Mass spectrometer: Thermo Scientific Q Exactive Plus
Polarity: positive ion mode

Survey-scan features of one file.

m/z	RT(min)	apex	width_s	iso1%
652.229	0.79	3.9e6	3	31
543.131	0.79	3.9e6	3	19
438.171	0.79	3.6e6	3	-
192.086	0.79	3.2e6	3	-
255.097	0.79	3.2e6	3	-
198.097	0.79	3.2e6	3	-
85.028	0.79	3.1e6	6	-
448.166	0.79	2.9e6	4	-
97.028	0.79	2.7e6	5	-
301.151	0.79	2.5e6	6	-
320.145	0.79	2.5e6	5	-
145.049	0.79	2.4e6	5	-
325.113	0.79	2.4e6	5	-
88.076	0.79	2.3e6	7	-
291.166	0.79	2.0e6	3	-
334.160	0.79	1.9e6	6	-
372.187	0.79	1.9e6	3	-
444.117	0.79	1.9e6	3	-
234.097	0.79	1.7e6	6	-
206.152	0.79	1.4e6	3	-
351.140	0.79	1.4e6	5	-
163.060	0.79	1.2e6	6	-
206.066	0.79	1.2e6	6	-
113.000	0.79	1.1e6	6	-
624.234	0.79	9.8e5	3	-
204.097	0.79	9.8e5	5	-
233.006	0.79	9.5e5	3	-
309.129	0.79	9.5e5	4	-
131.542	0.79	9.2e5	3	-
250.092	0.79	8.2e5	4	-
217.082	0.79	6.0e5	4	-
292.102	0.80	3.4e6	3	-
236.113	0.80	3.4e6	3	-
175.071	0.80	2.8e6	3	-
127.039	0.80	2.2e6	7	-
418.155	0.80	2.1e6	4	-
190.118	0.80	2.1e6	3	-
422.105	0.80	1.9e6	3	-
358.160	0.80	1.9e6	3	-
424.156	0.80	1.5e6	3	-
202.071	0.80	1.4e6	4	-
264.108	0.80	1.3e6	7	-
218.114	0.80	9.7e5	3	-
220.118	0.80	9.0e5	5	-
594.223	0.80	8.8e5	3	-
113.587	0.80	6.5e5	3	-
239.139	0.80	6.2e5	6	-
162.076	0.82	4.7e6	6	-
307.150	0.82	2.9e6	4	-
224.059	0.82	2.3e6	4	-
191.103	0.82	2.2e6	5	-
168.065	0.82	2.0e6	4	-
531.203	0.82	2.0e6	3	-
397.145	0.82	1.8e6	4	-
282.064	0.82	1.8e6	5	-
126.055	0.82	1.6e6	5	-
339.140	0.82	1.5e6	5	-
522.202	0.82	1.4e6	3	-
96.044	0.82	9.8e5	6	-
460.166	0.82	9.6e5	3	-
192.123	0.82	8.5e5	4	-
258.145	0.82	8.4e5	4	-
351.069	0.82	7.8e5	3	-
335.156	0.82	6.1e5	8	-
411.161	0.83	4.8e6	3	-
246.109	0.83	3.6e6	3	-
201.087	0.83	3.5e6	3	-
339.176	0.83	2.7e6	3	-
218.102	0.83	2.5e6	5	-
236.149	0.83	2.4e6	4	-
381.150	0.83	2.3e6	3	-
259.092	0.83	2.1e6	3	-
287.124	0.83	1.3e6	4	-
190.071	0.83	8.7e5	8	-
342.139	0.83	8.3e5	10	-
353.101	0.83	8.1e5	4	-
357.176	0.84	5.1e6	3	53
255.134	0.84	5.1e6	3	-
95.060	0.84	4.4e6	3	-
206.102	0.84	4.3e6	5	-
317.182	0.84	4.2e6	2	-
177.076	0.84	4.2e6	4	-
277.176	0.84	4.1e6	3	-
367.135	0.84	3.7e6	3	-
321.129	0.84	3.6e6	3	-
190.107	0.84	3.5e6	3	-
280.139	0.84	3.5e6	3	-
262.128	0.84	3.3e6	3	-
277.139	0.84	3.2e6	5	-
212.103	0.84	3.2e6	2	-
158.081	0.84	3.1e6	6	-
186.087	0.84	3.0e6	3	-
305.134	0.84	3.0e6	8	-
228.098	0.84	2.9e6	3	-
102.091	0.84	2.9e6	3	-
260.137	0.84	2.7e6	3	-
307.186	0.84	2.5e6	3	-
537.276	0.84	2.5e6	3	-
303.119	0.84	2.4e6	3	-
202.623	0.84	2.4e6	2	-
